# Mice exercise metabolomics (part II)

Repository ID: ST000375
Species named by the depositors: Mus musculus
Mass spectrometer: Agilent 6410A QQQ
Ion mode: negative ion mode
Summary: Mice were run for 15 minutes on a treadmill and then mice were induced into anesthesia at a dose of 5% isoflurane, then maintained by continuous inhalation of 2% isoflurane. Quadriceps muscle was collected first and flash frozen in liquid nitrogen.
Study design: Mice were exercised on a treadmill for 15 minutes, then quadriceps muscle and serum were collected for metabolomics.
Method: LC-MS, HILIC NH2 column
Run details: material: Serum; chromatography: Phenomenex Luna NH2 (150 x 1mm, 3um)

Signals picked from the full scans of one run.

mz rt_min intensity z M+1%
255.237 28.27 5.7e3 - -
207.074 28.29 9.7e3 - -
255.241 28.30 4.8e3 - -
258.929 28.34 3.8e3 - -
175.047 28.39 1.7e4 - -
232.928 28.39 1.4e4 - -
194.910 28.39 3.3e3 1 22
234.928 28.40 2.5e3 - -
119.036 28.40 2.4e3 - -
172.962 28.42 9.6e3 - -
248.977 28.42 3.9e3 - -
208.938 28.44 1.5e4 - -
247.047 28.45 7.2e3 - -
283.270 28.45 2.2e3 1 23
285.105 28.47 2.4e3 - -
249.045 28.52 3.1e3 - -
258.925 28.57 3.7e3 - -
176.049 28.57 2.2e3 - -
272.886 28.59 2.7e3 - -
261.061 28.72 2.2e3 - -
194.910 28.77 3.5e3 - -
207.074 28.79 1.1e4 - -
288.913 28.79 4.5e3 - -
336.901 28.79 3.1e3 1 27
272.887 28.80 2.4e3 1 28
172.961 28.84 9.0e3 - -
249.038 28.84 3.5e3 - -
258.926 28.85 3.7e3 - -
283.267 28.85 2.7e3 - -
249.041 28.87 3.1e3 - -
208.938 28.90 1.4e4 - -
175.050 28.94 1.6e4 - -
978.978 29.00 5.2e3 - -
805.987 29.00 4.7e3 - -
232.928 29.04 1.3e4 - -
175.046 29.07 1.8e4 - -
172.961 29.07 8.4e3 - -
171.142 29.07 2.5e3 - -
157.126 29.17 3.0e3 - -
194.909 29.19 3.3e3 - -
233.927 29.19 2.4e3 - -
255.237 29.20 6.3e3 - -
249.038 29.20 3.4e3 - -
265.149 29.20 3.1e3 - -
286.915 29.22 8.7e3 - -
154.952 29.24 4.3e3 - -
172.961 29.30 8.2e3 - -
283.267 29.32 2.9e3 - -
207.072 29.37 1.2e4 - -
261.059 29.37 2.4e3 - -
265.151 29.40 2.9e3 - -
285.104 29.45 2.4e3 - -
157.127 29.49 2.9e3 1 13
258.925 29.52 3.6e3 - -
134.898 29.54 2.2e3 - -
207.076 29.55 1.1e4 1 14
249.041 29.55 3.7e3 1 14
154.950 29.64 3.6e3 - -
208.074 29.64 2.3e3 - -
330.924 29.69 2.2e3 - -
234.926 29.72 2.2e3 1 16
285.106 29.82 2.3e3 - -
996.011 29.84 5.2e3 - -
194.909 29.84 3.1e3 - -
154.954 29.89 3.8e3 1 12
255.239 29.90 5.9e3 1 21
312.911 29.90 2.4e3 - -
172.966 29.94 7.4e3 - -
336.904 29.94 2.4e3 - -
249.041 29.99 3.9e3 - -
207.077 30.02 1.2e4 - -
285.109 30.02 2.5e3 - -
176.048 30.05 2.5e3 - -
255.236 30.09 5.8e3 - -
956.975 30.10 5.1e3 - -
966.999 30.10 2.8e3 - -
210.935 30.12 5.1e3 - -
336.901 30.12 2.2e3 1 28
208.937 30.17 1.2e4 - -
207.073 30.17 1.1e4 - -
233.927 30.17 2.2e3 - -
312.910 30.22 2.4e3 - -
258.928 30.24 3.0e3 - -
207.076 30.25 1.1e4 - -
288.914 30.25 4.1e3 - -
194.909 30.25 2.7e3 - -
247.044 30.27 8.9e3 - -
283.267 30.27 3.0e3 - -
285.104 30.27 2.4e3 - -
261.061 30.29 2.6e3 - -
980.016 30.37 5.1e4 - -
955.973 30.37 2.6e4 - -
249.039 30.37 4.0e3 - -
982.014 30.37 2.9e3 - -
957.970 30.39 9.7e3 - -
157.126 30.39 2.8e3 - -
119.036 30.52 8.9e3 - -
955.972 30.54 2.4e4 - -
336.899 30.59 2.3e3 1 30
288.913 30.62 3.5e3 - -
248.978 30.65 5.8e3 - -
176.048 30.65 2.4e3 - -
283.270 30.67 2.6e3 - -
208.938 30.70 1.2e4 - -
194.908 30.70 2.4e3 - -
232.928 30.72 1.1e4 - -
255.235 30.72 6.3e3 - -
261.058 30.74 2.2e3 - -
175.046 30.82 1.7e4 - -
261.060 30.87 3.4e3 - -
286.915 30.94 7.3e3 - -
172.961 30.94 7.1e3 - -
248.976 30.97 6.3e3 - -
249.040 30.97 3.8e3 - -
194.910 30.97 2.7e3 - -
286.912 31.05 7.0e3 - -
194.908 31.05 2.8e3 - -
249.038 31.09 3.8e3 - -
258.927 31.10 2.9e3 - -
172.961 31.12 6.8e3 - -
197.810 31.12 2.5e3 - -
232.930 31.14 1.1e4 - -
154.950 31.15 3.2e3 - -
249.039 31.19 4.7e3 - -
312.912 31.19 2.4e3 - -
288.913 31.24 3.4e3 - -
207.073 31.25 1.2e4 - -
210.935 31.27 5.1e3 - -
249.042 31.44 3.8e3 - -
258.924 31.44 3.3e3 - -
285.105 31.55 2.7e3 - -
207.074 31.57 1.1e4 - -
157.127 31.64 3.2e3 - -
232.930 31.65 9.8e3 - -
208.936 31.74 1.0e4 - -
249.039 31.75 4.0e3 - -
232.926 31.77 9.7e3 - -
248.976 31.80 6.5e3 - -
157.125 31.87 2.8e3 - -
312.910 31.92 2.4e3 - -
286.914 31.94 7.1e3 - -
154.950 31.99 3.0e3 - -
172.960 32.12 6.3e3 - -
261.059 32.14 2.7e3 - -
285.104 32.22 2.7e3 - -
208.937 32.32 1.1e4 - -
232.927 32.40 1.0e4 - -
261.062 32.42 2.4e3 - -
172.960 32.45 6.0e3 - -
249.039 32.59 5.0e3 1 15
261.062 32.69 2.5e3 - -
176.048 32.69 2.5e3 - -
154.950 32.72 2.8e3 - -
207.072 32.77 1.2e4 - -
210.935 32.84 5.1e3 1 13
194.909 32.84 2.2e3 - -
255.236 32.99 6.1e3 - -
285.103 33.02 2.7e3 - -
175.046 33.10 1.8e4 - -
157.126 33.25 3.6e3 1 12
283.271 33.27 2.9e3 - -
261.061 33.30 3.1e3 1 14
247.044 33.32 1.1e4 - -
232.927 33.32 9.6e3 - -
248.975 33.35 7.0e3 - -
283.266 33.40 3.1e3 - -
285.103 33.45 2.7e3 - -
312.911 33.50 2.3e3 - -
154.950 33.54 2.5e3 - -
176.047 33.59 2.2e3 - -
288.912 33.60 3.3e3 - -
261.058 33.64 3.0e3 - -
157.124 33.75 2.8e3 - -
197.810 33.87 2.3e3 - -
261.058 33.94 2.9e3 - -
255.234 33.95 6.3e3 - -
172.960 33.95 5.6e3 - -
207.071 33.99 1.2e4 1 14
154.950 33.99 2.7e3 - -
176.047 33.99 2.5e3 - -
208.937 34.02 1.1e4 - -
210.934 34.02 4.9e3 - -
288.914 34.05 2.5e3 - -
175.045 34.07 1.7e4 - -
258.923 34.10 3.1e3 - -
980.017 34.14 4.5e4 - -
966.001 34.14 4.4e3 - -
255.237 34.25 6.1e3 - -
966.999 34.30 3.0e3 - -
982.015 34.30 2.6e3 - -
248.973 34.40 6.6e3 - -
154.948 34.40 2.4e3 - -
249.038 34.45 4.9e3 - -
286.912 34.49 5.9e3 - -
134.896 34.54 2.3e3 - -
981.019 34.55 9.3e3 - -
157.129 34.67 3.1e3 - -
232.927 34.82 7.8e3 - -
157.125 34.84 2.8e3 - -
175.045 34.89 1.6e4 - -
